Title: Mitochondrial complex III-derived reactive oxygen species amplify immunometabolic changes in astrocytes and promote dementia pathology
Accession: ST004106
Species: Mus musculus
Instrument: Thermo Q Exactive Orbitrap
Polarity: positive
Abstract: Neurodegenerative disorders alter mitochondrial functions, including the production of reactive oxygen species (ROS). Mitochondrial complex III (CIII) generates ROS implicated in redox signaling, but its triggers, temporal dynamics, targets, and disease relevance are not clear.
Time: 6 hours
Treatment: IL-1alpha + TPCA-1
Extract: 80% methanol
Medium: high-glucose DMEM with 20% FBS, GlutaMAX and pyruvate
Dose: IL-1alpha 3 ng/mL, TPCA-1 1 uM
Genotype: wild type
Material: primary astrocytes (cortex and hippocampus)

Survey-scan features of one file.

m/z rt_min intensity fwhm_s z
904.204 11.49 1.2e5 9 -
882.223 11.49 1.2e5 13 -
124.058 11.49 1.1e5 374 -
735.571 11.49 1.1e5 26 -
303.177 11.49 9.3e4 13 -
169.133 11.49 7.7e4 6 -
170.042 11.49 7.5e4 11 -
218.149 11.49 6.8e4 10 -
135.055 11.49 6.8e4 9 -
732.551 11.49 6.7e4 24 -
926.183 11.49 6.5e4 7 -
142.086 11.49 6.1e4 12 -
479.078 11.49 5.4e4 8 -
213.141 11.49 3.4e4 15 -
99.074 11.49 3.2e4 12 -
597.123 11.51 2.6e5 12 -
110.071 11.51 2.6e5 52 -
596.160 11.51 2.0e5 14 -
788.614 11.51 1.4e5 27 -
326.030 11.51 1.4e5 14 -
332.094 11.51 1.3e5 7 -
252.053 11.51 1.2e5 15 -
619.104 11.51 1.0e5 10 -
80.049 11.51 6.8e4 25 -
120.055 11.51 3.1e4 10 -
168.032 11.53 3.8e5 12 -
575.141 11.53 2.9e5 12 1
261.155 11.53 1.4e5 14 -
251.160 11.53 1.2e5 10 -
148.043 11.53 1.1e5 15 -
159.157 11.53 1.1e5 43 -
414.160 11.53 1.0e5 13 -
814.685 11.53 7.1e4 8 -
811.601 11.53 6.0e4 16 -
234.144 11.53 6.0e4 31 -
153.050 11.53 5.9e4 373 -
761.587 11.55 2.1e5 69 -
206.102 11.55 1.4e5 14 -
162.056 11.55 1.3e5 10 -
162.098 11.55 1.2e5 7 -
